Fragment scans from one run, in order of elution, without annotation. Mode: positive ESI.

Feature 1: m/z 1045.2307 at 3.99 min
169.132 : 485
197.130 : 382
230.113 : 372
243.109 : 941
252.110 : 440
280.165 : 462
372.151 : 999
426.236 : 721
448.229 : 509
485.235 : 911
572.336 : 410
572.834 : 567
687.383 : 429
701.883 : 410
729.406 : 358
784.947 : 367
785.444 : 379
862.473 : 545

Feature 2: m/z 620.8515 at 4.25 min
289.944 : 64
290.929 : 40
311.949 : 53
331.952 : 112
351.961 : 101
393.971 : 258
395.969 : 70
411.979 : 51
413.978 : 107
415.973 : 99
455.988 : 107
457.982 : 55
475.992 : 204
477.989 : 351
478.991 : 48
540.005 : 999
541.005 : 109
558.017 : 276

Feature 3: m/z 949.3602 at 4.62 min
169.133 : 244
183.148 : 999
185.164 : 751
197.127 : 232
205.119 : 387
211.145 : 624
213.159 : 400
226.118 : 584
252.112 : 240
282.181 : 311
310.213 : 340
325.188 : 284
354.179 : 649
423.296 : 325
453.246 : 483
552.313 : 386
729.404 : 279
862.475 : 305

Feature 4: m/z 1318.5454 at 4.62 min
141.104 : 319
272.173 : 360
298.174 : 382
300.169 : 563
354.176 : 439
369.195 : 420
387.203 : 396
426.235 : 401
453.247 : 501
468.262 : 491
552.318 : 481
572.330 : 399
784.938 : 444
785.446 : 537
862.473 : 533
955.559 : 408
1143.658 : 999
1144.654 : 525

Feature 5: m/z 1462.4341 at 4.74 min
86.096 : 220
183.147 : 210
185.128 : 999
226.120 : 305
226.153 : 271
298.213 : 433
323.170 : 430
395.260 : 288
620.373 : 391
784.951 : 266
862.479 : 333
1402.598 : 350
1402.799 : 574
1402.999 : 729
1403.181 : 580
1403.394 : 191
1403.589 : 204
1462.422 : 428

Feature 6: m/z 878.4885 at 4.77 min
110.068 : 193
169.133 : 290
197.129 : 359
203.120 : 999
211.143 : 308
217.131 : 203
226.118 : 330
310.210 : 165
326.204 : 162
339.197 : 169
507.231 : 262
508.227 : 293
527.323 : 166
555.334 : 158
723.433 : 216
815.456 : 241
836.516 : 354
845.420 : 201

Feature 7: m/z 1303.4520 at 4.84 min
183.152 : 291
226.118 : 999
309.157 : 234
323.171 : 290
327.170 : 549
355.237 : 309
426.231 : 281
436.256 : 534
440.248 : 330
511.285 : 628
512.290 : 251
624.370 : 793
625.377 : 278
697.370 : 310
1051.593 : 647
1052.589 : 432
1143.652 : 548
1144.651 : 310

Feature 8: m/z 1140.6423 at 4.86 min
169.133 : 202
183.147 : 198
226.119 : 999
280.166 : 179
309.155 : 247
323.170 : 199
327.171 : 214
354.176 : 253
355.235 : 193
436.249 : 249
511.283 : 295
552.313 : 192
606.362 : 210
624.371 : 383
862.482 : 266
946.541 : 168
1051.601 : 494
1052.599 : 283

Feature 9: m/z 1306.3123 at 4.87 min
183.149 : 266
226.118 : 999
323.170 : 429
355.238 : 225
408.256 : 209
426.240 : 223
436.250 : 240
511.290 : 662
519.268 : 220
624.372 : 493
625.375 : 223
697.371 : 289
785.440 : 201
862.472 : 220
863.481 : 220
1051.600 : 500
1052.617 : 252
1143.661 : 301

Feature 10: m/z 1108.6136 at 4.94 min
184.154 : 93
198.121 : 86
211.142 : 166
226.118 : 599
227.124 : 104
248.123 : 80
323.173 : 92
342.179 : 82
345.176 : 999
346.176 : 93
408.255 : 82
436.261 : 287
470.251 : 101
555.312 : 137
556.322 : 83
640.386 : 87
780.422 : 193
781.443 : 92

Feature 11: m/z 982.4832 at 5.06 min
129.102 : 240
183.149 : 292
205.115 : 140
211.143 : 378
226.118 : 999
226.155 : 144
257.124 : 144
260.107 : 141
323.168 : 148
354.173 : 254
396.220 : 147
436.257 : 198
453.245 : 207
507.221 : 174
598.301 : 157
624.371 : 258
697.365 : 150
862.481 : 151

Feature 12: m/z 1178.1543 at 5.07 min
115.086 : 165
183.153 : 153
226.117 : 999
257.125 : 161
309.155 : 145
323.169 : 265
341.184 : 696
342.183 : 278
408.258 : 172
436.262 : 287
470.245 : 152
511.288 : 210
565.309 : 167
598.291 : 153
697.372 : 162
887.475 : 197
905.483 : 215
1059.612 : 239

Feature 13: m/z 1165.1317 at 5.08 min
183.150 : 476
211.143 : 472
226.119 : 999
260.103 : 239
323.171 : 625
327.167 : 377
339.205 : 231
345.177 : 282
408.262 : 247
436.255 : 786
470.238 : 256
511.286 : 353
624.372 : 263
640.386 : 369
753.447 : 275
862.473 : 284
1059.621 : 319
1143.658 : 341

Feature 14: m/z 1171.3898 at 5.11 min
183.148 : 892
211.143 : 617
226.119 : 999
323.170 : 227
327.174 : 207
339.204 : 227
388.165 : 224
436.258 : 520
470.245 : 245
511.289 : 253
598.303 : 250
624.369 : 309
626.376 : 256
640.371 : 207
640.892 : 207
784.956 : 263
1016.571 : 239
1143.648 : 341

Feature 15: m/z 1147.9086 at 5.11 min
155.119 : 217
169.131 : 232
183.149 : 552
203.120 : 652
211.143 : 328
226.119 : 999
231.113 : 271
323.174 : 285
327.168 : 207
339.203 : 236
436.256 : 486
470.245 : 279
511.286 : 327
598.302 : 293
624.365 : 236
697.371 : 270
836.524 : 248
1143.650 : 330

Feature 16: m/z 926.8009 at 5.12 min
183.148 : 482
203.122 : 273
205.116 : 158
211.148 : 315
226.118 : 999
226.156 : 239
230.111 : 178
260.106 : 156
323.170 : 314
354.179 : 334
436.247 : 165
440.250 : 169
453.247 : 215
507.219 : 283
511.288 : 156
519.274 : 154
533.312 : 160
624.380 : 193

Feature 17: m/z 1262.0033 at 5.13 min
183.150 : 380
203.120 : 439
211.143 : 331
226.118 : 999
226.155 : 222
257.129 : 186
309.156 : 200
310.213 : 181
323.173 : 250
436.257 : 650
437.260 : 207
470.240 : 297
511.287 : 310
598.297 : 229
624.365 : 434
946.528 : 186
1059.607 : 251
1060.616 : 234

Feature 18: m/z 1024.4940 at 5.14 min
110.073 : 213
115.086 : 233
155.116 : 182
183.149 : 354
198.126 : 213
205.120 : 175
211.145 : 316
226.118 : 999
323.170 : 388
327.165 : 175
354.179 : 207
436.257 : 405
440.247 : 200
448.232 : 198
598.308 : 154
624.383 : 408
862.483 : 160
873.555 : 179

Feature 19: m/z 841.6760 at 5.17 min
115.088 : 181
169.134 : 316
183.148 : 363
197.129 : 205
198.126 : 154
203.119 : 481
211.143 : 440
226.118 : 999
226.157 : 147
231.113 : 203
323.171 : 370
325.189 : 147
327.166 : 157
354.176 : 313
436.255 : 202
507.229 : 229
598.297 : 148
624.371 : 163

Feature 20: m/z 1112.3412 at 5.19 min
183.149 : 498
198.123 : 288
203.121 : 150
211.143 : 302
226.118 : 999
235.085 : 136
242.153 : 135
282.182 : 169
294.187 : 158
323.171 : 386
327.165 : 207
366.139 : 198
408.265 : 173
425.245 : 145
436.253 : 230
480.318 : 136
511.287 : 209
624.374 : 201

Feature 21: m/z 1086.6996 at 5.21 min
169.135 : 209
183.147 : 532
185.092 : 201
211.144 : 555
226.119 : 999
226.152 : 243
268.127 : 389
286.138 : 494
323.172 : 437
354.176 : 268
371.234 : 203
381.211 : 306
399.223 : 339
436.260 : 312
453.244 : 237
598.302 : 197
624.372 : 285
697.365 : 235

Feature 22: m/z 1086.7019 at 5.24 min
183.150 : 606
198.123 : 258
211.144 : 318
226.118 : 999
227.121 : 219
268.130 : 340
286.140 : 215
309.155 : 180
323.171 : 288
327.165 : 178
381.214 : 262
408.261 : 195
436.252 : 347
453.247 : 203
470.245 : 203
511.280 : 235
624.371 : 263
862.470 : 197

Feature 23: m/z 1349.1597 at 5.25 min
183.148 : 581
211.145 : 376
226.119 : 999
268.165 : 406
318.144 : 200
354.173 : 246
367.231 : 316
410.241 : 425
436.254 : 438
437.263 : 202
453.249 : 311
480.324 : 228
511.286 : 224
566.332 : 235
578.311 : 201
911.504 : 328
1074.564 : 203
1143.655 : 236

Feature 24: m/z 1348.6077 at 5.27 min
169.099 : 273
183.148 : 433
198.123 : 193
211.145 : 268
226.119 : 999
268.163 : 306
323.171 : 239
327.166 : 202
367.235 : 388
410.243 : 481
436.256 : 359
453.240 : 313
480.312 : 223
598.315 : 209
624.375 : 223
911.494 : 312
912.500 : 197
1074.558 : 217

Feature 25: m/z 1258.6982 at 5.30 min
183.147 : 417
198.125 : 368
211.146 : 561
226.118 : 999
268.166 : 295
282.181 : 255
323.170 : 309
367.232 : 266
410.234 : 256
436.252 : 489
453.246 : 195
470.243 : 200
480.316 : 234
598.298 : 225
911.495 : 367
912.505 : 199
1059.623 : 227
1143.646 : 206

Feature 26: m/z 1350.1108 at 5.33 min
169.097 : 348
183.148 : 417
211.145 : 393
226.120 : 999
268.160 : 298
282.184 : 271
323.177 : 418
344.192 : 217
367.238 : 403
410.242 : 322
436.259 : 579
453.245 : 290
480.319 : 287
493.274 : 249
624.369 : 251
697.367 : 199
911.492 : 548
1143.637 : 367

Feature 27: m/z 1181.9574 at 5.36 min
169.134 : 212
183.150 : 292
198.124 : 212
207.114 : 166
211.144 : 415
226.119 : 999
227.116 : 167
268.166 : 231
282.181 : 172
367.236 : 195
410.239 : 215
436.254 : 303
453.244 : 252
480.317 : 186
511.289 : 189
566.327 : 188
624.375 : 184
1143.642 : 180

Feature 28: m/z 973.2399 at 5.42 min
155.115 : 284
169.134 : 199
183.147 : 439
198.125 : 264
203.119 : 239
208.103 : 180
211.148 : 440
217.134 : 188
226.119 : 999
257.128 : 225
327.167 : 178
354.174 : 262
436.246 : 266
452.290 : 176
453.245 : 221
598.303 : 229
624.368 : 260
836.530 : 172

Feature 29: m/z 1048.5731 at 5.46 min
115.087 : 231
169.095 : 263
183.151 : 595
197.131 : 286
198.124 : 274
211.145 : 408
226.120 : 999
268.168 : 237
323.167 : 284
354.175 : 360
367.241 : 237
436.252 : 266
437.212 : 209
453.246 : 286
511.284 : 354
566.332 : 224
624.370 : 340
862.471 : 260

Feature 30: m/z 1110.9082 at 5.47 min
183.152 : 436
198.125 : 242
207.110 : 255
211.145 : 370
226.118 : 999
233.129 : 266
268.166 : 224
299.208 : 177
324.224 : 229
327.169 : 178
339.233 : 180
354.180 : 173
363.166 : 200
367.234 : 182
410.242 : 238
436.256 : 414
453.245 : 282
473.237 : 272

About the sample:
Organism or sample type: Homo sapiens
MS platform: maXis
Sample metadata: extract: methanol-water (4:1); material: breast milk; clinical group: healthy; method: positive ESI, C18 RP-UPLC, maXis Impact, 5 uL injection
